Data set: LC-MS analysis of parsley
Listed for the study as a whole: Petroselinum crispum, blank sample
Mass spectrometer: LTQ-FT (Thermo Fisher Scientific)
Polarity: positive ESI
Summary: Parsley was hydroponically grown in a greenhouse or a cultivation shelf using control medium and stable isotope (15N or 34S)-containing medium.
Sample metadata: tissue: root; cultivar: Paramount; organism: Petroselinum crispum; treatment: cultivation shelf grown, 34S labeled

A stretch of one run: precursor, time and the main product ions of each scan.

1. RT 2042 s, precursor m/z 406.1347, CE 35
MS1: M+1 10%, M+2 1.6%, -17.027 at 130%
intense [above 30% of base peak]: 165.0551	189.0269	207.0825	249.0852	352.9648
moderate [5-30%]: 231.1263	248.1466	266.0444	335.0457
faint [below 5%]: 132.9486	230.2173	317.2349	387.2030

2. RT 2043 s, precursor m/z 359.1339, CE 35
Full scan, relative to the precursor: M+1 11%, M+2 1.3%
intense [above 30% of base peak]: 313.1266	340.4191	341.3043
moderate [5-30%]: 136.8990	152.9726	182.0350	192.9385	226.0824	273.1674	297.0614	342.2344
faint [below 5%]: 129.8353	133.1527	225.0168	313.7595	328.9470	350.9112

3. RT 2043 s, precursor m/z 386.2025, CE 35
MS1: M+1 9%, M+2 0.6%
intense [above 30% of base peak]: 258.9046	294.8954	368.4254
moderate [5-30%]: 177.1355	207.2282	211.1451	231.1238	311.8522	335.7798	340.7801	342.1124	348.3413	354.0055	369.3019	372.2141	376.9384
faint [below 5%]: 144.9871	198.0121	223.2072	237.1733	267.1962	268.2711	298.7707	322.2410	332.3525

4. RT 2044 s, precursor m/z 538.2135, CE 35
intense [above 30% of base peak]: 207.0445	249.0261	261.1744	285.0196	345.0853	353.0767	358.9275	362.9278	388.8807	520.3093
moderate [5-30%]: 170.0965	181.1186	230.9399	237.1388	241.2246	243.0115	279.2821	303.1917	313.1728	327.1132	358.3249	361.4313	380.8786	406.1980	431.3370	475.1561	485.0759	502.1766

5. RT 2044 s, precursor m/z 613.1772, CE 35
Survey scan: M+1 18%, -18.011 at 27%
intense [above 30% of base peak]: 577.2195	595.1171
moderate [5-30%]: 475.1885	559.3537
faint [below 5%]: 405.3353

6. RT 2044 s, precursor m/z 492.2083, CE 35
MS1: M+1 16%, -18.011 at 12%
intense [above 30% of base peak]: 345.0758	474.3477
moderate [5-30%]: 197.0556	204.9129	303.0687	313.3045	315.9735	330.1808	346.2865	363.1376	375.9772	379.4016	423.2166	446.3482	475.4508	483.0931

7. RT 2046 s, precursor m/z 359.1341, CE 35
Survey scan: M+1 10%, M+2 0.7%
intense [above 30% of base peak]: 181.0305	313.1028	340.3574	341.2327
moderate [5-30%]: 109.0575	153.0972	165.0509	168.9809	174.8827	221.2305	271.2079	277.7169	286.2581	298.9922	323.2722	324.0494	349.7902
faint [below 5%]: 234.9562	317.8443

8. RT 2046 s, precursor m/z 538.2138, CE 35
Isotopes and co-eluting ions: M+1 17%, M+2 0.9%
intense [above 30% of base peak]: 207.0193	249.1254	302.7277	345.1725	353.0679	359.0861	380.9790	520.2226
moderate [5-30%]: 189.0318	223.1397	231.0242	237.2067	243.2115	261.0663	284.9276	313.2698	327.0070	358.2848	362.1721	363.1036	376.9571	406.0748	413.3030	437.1268	449.1688	467.1420	484.6965	502.3633

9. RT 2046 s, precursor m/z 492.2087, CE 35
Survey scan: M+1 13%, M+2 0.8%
intense [above 30% of base peak]: 316.0293	402.3842	459.3333	474.3668
moderate [5-30%]: 174.9771	252.1007	266.1418	268.1893	307.8771	321.1043	330.1479	345.1475	349.3257	363.1798	443.3372	473.3683	475.4662

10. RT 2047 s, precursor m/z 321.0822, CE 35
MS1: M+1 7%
intense [above 30% of base peak]: 144.9992	162.9131	302.9910
moderate [5-30%]: 126.9670	147.1432	242.9865	257.1057	275.1613	276.1854	277.2715	284.9187	312.3552
faint [below 5%]: 159.1505	190.7994	258.2496	261.2754	265.1545	273.1096	289.0367	292.9354

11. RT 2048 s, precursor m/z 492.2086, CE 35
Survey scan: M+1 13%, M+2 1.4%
intense [above 30% of base peak]: 145.1075	180.9462	226.0643	231.0306	255.9967	260.1641	316.2101	328.3549	329.2378	338.3007	345.2358	349.1696	353.0480	356.0734	363.3314	386.3961	402.3472	403.2131	404.3060	417.6503	430.4360	444.1522	447.4697	483.3541
moderate [5-30%]: 329.9536	473.7425	474.5480

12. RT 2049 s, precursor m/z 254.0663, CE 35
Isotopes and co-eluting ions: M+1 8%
intense [above 30% of base peak]: 120.9102	235.9770
moderate [5-30%]: 138.9953
faint [below 5%]: 208.0468

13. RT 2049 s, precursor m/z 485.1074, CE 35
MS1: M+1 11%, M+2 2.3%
intense [above 30% of base peak]: 309.0919
moderate [5-30%]: 466.3249

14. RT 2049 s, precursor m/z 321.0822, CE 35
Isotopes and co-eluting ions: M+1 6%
intense [above 30% of base peak]: 144.9833	162.8570	277.1645	303.1995
moderate [5-30%]: 127.0593	235.1519	276.0914	285.0071	311.8648
faint [below 5%]: 146.8106	176.9935	249.2213	256.2254	274.1682	284.1263	297.3260	314.3230

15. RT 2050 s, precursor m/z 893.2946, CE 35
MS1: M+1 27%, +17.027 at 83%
intense [above 30% of base peak]: 648.9410	670.0457	687.1448	731.6592

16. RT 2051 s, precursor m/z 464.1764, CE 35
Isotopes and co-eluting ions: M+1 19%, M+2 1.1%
intense [above 30% of base peak]: 320.8134	338.9338
moderate [5-30%]: 144.9937	162.9062	302.8405	446.5005
faint [below 5%]: 270.8891	288.0665	383.2487	428.6953

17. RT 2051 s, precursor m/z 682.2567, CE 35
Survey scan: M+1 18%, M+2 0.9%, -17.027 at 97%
intense [above 30% of base peak]: 636.8046	646.6651	664.6074
moderate [5-30%]: 304.9014	395.2833	429.1361	429.9416	436.2866	457.2469	502.2282	505.8058	507.8623	512.5783	527.0754	533.5139	550.5878	552.0840	552.8653	569.7593	574.0963	588.4785	610.6342	612.2385	623.6265	651.6926	663.1387	666.6765

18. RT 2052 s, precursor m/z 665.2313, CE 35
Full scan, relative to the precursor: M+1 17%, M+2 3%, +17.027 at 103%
intense [above 30% of base peak]: 628.4916	647.3669
moderate [5-30%]: 223.1571	417.2805	481.0557	495.3489	511.0249	517.1924	531.1834	560.2236	561.2314	582.8674	586.2674	599.7885	601.4877	610.9370	646.5378	655.2648

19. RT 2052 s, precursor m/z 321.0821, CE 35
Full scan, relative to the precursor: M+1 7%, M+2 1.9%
intense [above 30% of base peak]: 144.8858	162.9436	277.2224	303.1908
moderate [5-30%]: 126.8516	275.0366	285.1391	293.1589	302.3575	314.8268
faint [below 5%]: 188.0364	254.7292	265.3089

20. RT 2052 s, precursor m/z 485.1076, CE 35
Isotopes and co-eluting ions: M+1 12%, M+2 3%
intense [above 30% of base peak]: 309.1780	466.2726
moderate [5-30%]: 449.1964	467.3081
faint [below 5%]: 191.0584

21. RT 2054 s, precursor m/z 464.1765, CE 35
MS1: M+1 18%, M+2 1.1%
intense [above 30% of base peak]: 321.0696	338.9363
moderate [5-30%]: 144.9565	267.0440	303.0012	383.3483	446.4794
faint [below 5%]: 270.9741	429.0835

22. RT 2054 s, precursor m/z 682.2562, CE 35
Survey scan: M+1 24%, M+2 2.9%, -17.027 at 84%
intense [above 30% of base peak]: 646.9439	664.8227
moderate [5-30%]: 266.1293	273.9071	325.1740	339.9910	341.0287	419.8362	436.1604	447.0198	459.1587	473.1859	483.9750	485.0781	486.4309	487.1682	502.5366	512.4542	519.1867	553.4716	592.1987	618.5350	638.3263	659.9798	663.5268
faint [below 5%]: 607.5362

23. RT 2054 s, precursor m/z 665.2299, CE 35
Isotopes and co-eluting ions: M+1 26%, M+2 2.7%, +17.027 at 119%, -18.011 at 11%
intense [above 30% of base peak]: 363.2516	495.0705	503.3436	535.3958	562.7617	572.0318	578.1268	583.3818	600.0622	611.4559	628.4946	646.2800	647.3126
moderate [5-30%]: 335.1104	385.2603	471.2551	512.5804	518.2569	536.2900	545.6336	590.4279

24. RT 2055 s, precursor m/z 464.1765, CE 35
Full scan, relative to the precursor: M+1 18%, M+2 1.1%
intense [above 30% of base peak]: 320.9200	321.9314	338.8889	340.0636
moderate [5-30%]: 145.0009	162.9098	163.9667	303.2475	320.2051	333.2276	384.3398	391.4345	419.2497	447.3309	448.0960	455.9417
faint [below 5%]: 176.8013	288.6884	303.8619	429.4049

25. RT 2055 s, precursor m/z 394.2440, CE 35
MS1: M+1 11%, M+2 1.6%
intense [above 30% of base peak]: 133.0488	151.1487	313.1244	376.1656
moderate [5-30%]: 123.0461	169.0773	247.0055	294.9400	319.0501	330.9053	332.3824	349.2342	358.3948
faint [below 5%]: 214.2090	303.2577	320.1976	322.0454	348.3798	352.6843	384.8052

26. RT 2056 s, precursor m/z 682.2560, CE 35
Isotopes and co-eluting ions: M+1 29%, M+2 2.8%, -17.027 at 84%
intense [above 30% of base peak]: 663.5244	664.6795
moderate [5-30%]: 322.9581	324.8086	340.9855	344.2521	471.3936	484.8193	487.0507	497.3270	502.7163	535.2525	607.2144	645.8945	673.2845
faint [below 5%]: 221.0635	381.4630	431.3008	457.5447	512.4932	552.0833	646.6821	647.3445

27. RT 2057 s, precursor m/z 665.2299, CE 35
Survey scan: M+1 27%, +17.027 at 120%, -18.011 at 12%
intense [above 30% of base peak]: 560.5027	647.1497	656.1641
moderate [5-30%]: 250.8534	319.3146	355.3619	384.9781	390.1345	435.3882	449.2334	484.8964	490.0771	501.3832	502.3330	535.1208	608.1429	620.9739	646.4984

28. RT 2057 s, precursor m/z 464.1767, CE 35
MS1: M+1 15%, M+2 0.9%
intense [above 30% of base peak]: 320.8677	338.8976
moderate [5-30%]: 162.8811	383.1884	446.2773
faint [below 5%]: 145.0994	302.3271	303.0140

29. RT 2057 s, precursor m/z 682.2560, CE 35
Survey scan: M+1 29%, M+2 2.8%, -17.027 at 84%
intense [above 30% of base peak]: 349.3449	392.9280	607.0698	628.2560	664.3879	665.6214	671.0697
moderate [5-30%]: 305.2171	338.2158	368.2679	458.5410	487.3884	502.4589	503.1533	510.2636	520.4550	521.1795	548.0499	564.5748	593.4706	601.7778	603.5756	647.4481

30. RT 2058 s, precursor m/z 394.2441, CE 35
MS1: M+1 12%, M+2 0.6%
intense [above 30% of base peak]: 133.0879	150.9534	169.0250	313.1294	376.1813
moderate [5-30%]: 123.0834	214.0687	294.8454	331.1622	358.2221	360.9807	377.1074	385.1151
faint [below 5%]: 135.0331	162.9527	198.1584	217.0297	231.9972	237.0197	253.2257	273.0964	278.1776	332.1902	334.1023	370.8493	372.0415	374.2965	382.4704

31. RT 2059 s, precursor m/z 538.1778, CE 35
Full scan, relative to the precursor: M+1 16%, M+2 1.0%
intense [above 30% of base peak]: 249.0120	261.1262	284.8778	345.0973	353.0342	358.9614	363.0612	485.1741	520.1976
moderate [5-30%]: 165.0322	188.9321	207.0627	230.9809	237.1469	241.0609	243.0349	302.2757	303.3491	309.0720	313.0113	327.1021	381.0624	388.8536	394.9061	406.0337	466.7543	467.3680	502.2891

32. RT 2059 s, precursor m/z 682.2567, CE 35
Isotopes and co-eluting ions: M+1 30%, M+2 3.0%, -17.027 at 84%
intense [above 30% of base peak]: 503.4564	664.8594	665.5641
moderate [5-30%]: 316.0733	367.0709	487.1360	520.1749	552.2462	555.4207	576.9705	584.6197	593.3946	607.4819	638.3983	645.2360	671.0377
faint [below 5%]: 660.8546

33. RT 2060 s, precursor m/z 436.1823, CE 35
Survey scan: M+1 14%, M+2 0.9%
intense [above 30% of base peak]: 239.0012	391.0860	400.7244	418.3472
moderate [5-30%]: 148.9579	191.0068	221.0183	377.1541	399.9040	417.3433	419.0624
faint [below 5%]: 211.8690	257.0297	277.1240	424.0190

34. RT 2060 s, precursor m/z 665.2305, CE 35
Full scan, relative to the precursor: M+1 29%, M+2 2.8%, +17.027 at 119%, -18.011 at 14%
intense [above 30% of base peak]: 306.0024	310.1886	323.2601	328.0872	359.3800	380.9257	394.3205	426.1817	468.1990	468.8198	489.8184	499.7017	531.8554	551.2424	590.7877	625.8461	631.4181	635.0903	648.2477	649.7351	656.5343

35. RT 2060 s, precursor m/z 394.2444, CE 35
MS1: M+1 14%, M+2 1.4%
intense [above 30% of base peak]: 133.0380	151.0627	313.1661	376.2408
moderate [5-30%]: 123.0246	168.9406	219.1066	232.0844	320.2485	332.3229	348.3647	384.9868
faint [below 5%]: 135.0932	277.2415	278.0167	282.2861	311.1819	328.2675	331.1959	336.0657	338.2780	349.4313	377.2809

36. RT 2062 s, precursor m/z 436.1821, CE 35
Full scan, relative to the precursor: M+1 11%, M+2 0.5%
intense [above 30% of base peak]: 238.9350	391.2785	400.8358	418.3084
moderate [5-30%]: 190.8930	238.2665	268.7746	295.0938	303.1530	399.4464	400.1026	417.3116	419.0625
faint [below 5%]: 130.8350	172.8728	212.0907	273.1976	306.0737	382.2116	392.3484	414.7187

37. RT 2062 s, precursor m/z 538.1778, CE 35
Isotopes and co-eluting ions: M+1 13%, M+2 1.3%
intense [above 30% of base peak]: 237.1432	249.0935	261.1671	284.8613	345.0460	353.1002	358.9788	362.8888	520.4048
moderate [5-30%]: 207.0979	215.1839	230.9276	240.9689	266.2571	279.0870	327.1263	381.1065	389.0582	406.1207	449.2236	467.2089	474.4010	485.1967	501.2003	512.3051	519.7399	525.3208	528.6246

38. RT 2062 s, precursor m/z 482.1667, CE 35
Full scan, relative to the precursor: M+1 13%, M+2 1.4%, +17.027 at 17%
intense [above 30% of base peak]: 464.1716
moderate [5-30%]: 150.9466	151.9906	170.1106	446.2911

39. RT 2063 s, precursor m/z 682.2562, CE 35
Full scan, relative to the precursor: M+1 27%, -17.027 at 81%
intense [above 30% of base peak]: 286.2281	316.3704	485.3732	487.0624	488.2327	495.6972	502.4514	504.3398	584.1143	597.2535	601.7383	646.2145	664.1558	665.4388
moderate [5-30%]: 323.2218	341.2531	370.9892	397.0026	431.2365	432.7313	450.2620	566.2475	581.4667	666.0485

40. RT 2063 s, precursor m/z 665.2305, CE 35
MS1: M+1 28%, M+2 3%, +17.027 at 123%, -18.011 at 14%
intense [above 30% of base peak]: 285.1078	497.6775	503.2426	504.1740	538.2610	548.1888	560.5192	594.0891	620.0915	645.8210	648.0242	655.5300
moderate [5-30%]: 303.3303	357.1099	657.6847

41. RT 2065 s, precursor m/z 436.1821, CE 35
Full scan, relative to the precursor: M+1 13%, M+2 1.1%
intense [above 30% of base peak]: 238.8778	391.0303	400.0031	400.8369	418.3578
moderate [5-30%]: 190.9390	418.9954	423.3559
faint [below 5%]: 241.1253	295.1597	299.3030	347.6620	415.0280

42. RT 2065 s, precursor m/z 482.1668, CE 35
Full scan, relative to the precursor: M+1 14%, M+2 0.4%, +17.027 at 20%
intense [above 30% of base peak]: 464.2820
moderate [5-30%]: 152.0211	170.0623	446.2570	463.4141
faint [below 5%]: 150.9883	295.1627	314.2591	320.2593	333.3244

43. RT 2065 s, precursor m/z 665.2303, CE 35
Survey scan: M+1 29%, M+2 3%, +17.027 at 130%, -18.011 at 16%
intense [above 30% of base peak]: 504.1844
moderate [5-30%]: 205.0077	249.0879	322.3590	355.1103	413.2893	418.1396	484.8588	536.4600	574.7515	584.3819	591.3714	630.1746	643.6293	647.6766	648.3742	653.6075

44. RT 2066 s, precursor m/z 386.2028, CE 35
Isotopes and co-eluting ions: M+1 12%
intense [above 30% of base peak]: 294.9438	367.9547	368.7957
moderate [5-30%]: 115.0428	116.0076	210.1017	222.9816	224.0840	237.1063	240.8996	258.8228	270.1613	298.3235	301.1930	305.0458	309.0325	310.1935	323.6971	340.1659	340.9078	342.2768	345.0244	350.1844	359.0844	366.9865	377.2878
faint [below 5%]: 206.9072	249.9940

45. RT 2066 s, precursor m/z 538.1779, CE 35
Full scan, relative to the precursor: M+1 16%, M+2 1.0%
intense [above 30% of base peak]: 327.1233	345.0994	358.7903	361.1675	520.2167
moderate [5-30%]: 170.0615	173.1641	207.2321	218.9828	231.0336	236.9053	261.1906	302.9910	310.2870	344.3099	353.0079	372.3835	381.3283	389.0203	449.0750	473.2359	474.1293	485.0374	492.0364	506.3361	516.7911	518.9055	521.0953

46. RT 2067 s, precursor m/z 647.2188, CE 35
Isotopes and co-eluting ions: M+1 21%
intense [above 30% of base peak]: 341.3965	466.7621	485.2362
moderate [5-30%]: 197.2229	206.9387	321.8570	323.1114	387.3788	409.2621	411.1745	435.3343	448.8304	471.6544	500.3467	514.5490	515.6130	531.4201	542.5096	558.1020	576.3843	587.7620	593.0372	603.6384	629.3419	634.5043	637.3477

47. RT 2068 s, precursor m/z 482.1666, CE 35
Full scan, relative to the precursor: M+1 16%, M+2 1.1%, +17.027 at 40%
intense [above 30% of base peak]: 464.2442
moderate [5-30%]: 152.0031	169.9616	446.2612	463.2434
faint [below 5%]: 151.0357	295.1522	320.2000	333.2925	334.2933

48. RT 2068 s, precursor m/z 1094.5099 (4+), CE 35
intense [above 30% of base peak]: 888.5061	1123.7732	1162.4333	1163.0657	1304.7935	1305.6216	1524.1713
moderate [5-30%]: 664.1780	690.6359	814.2932	883.2191	937.1711	943.1467	1003.6641	1005.5978	1115.3777	1118.3989	1124.7706	1132.7736	1181.2303	1181.9225	1206.2493	1221.4846	1340.2931	1340.9325	1525.0067	1636.8197	1766.8738

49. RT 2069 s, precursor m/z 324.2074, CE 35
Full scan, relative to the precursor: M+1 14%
intense [above 30% of base peak]: 268.1331
faint [below 5%]: 212.0566

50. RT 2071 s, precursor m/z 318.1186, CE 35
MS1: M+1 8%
intense [above 30% of base peak]: 138.9151	300.8123
moderate [5-30%]: 156.0383	180.0347	299.3300	300.1005
faint [below 5%]: 201.0751	286.7471

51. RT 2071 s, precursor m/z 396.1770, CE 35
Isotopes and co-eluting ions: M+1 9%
intense [above 30% of base peak]: 249.1664
faint [below 5%]: 378.2628
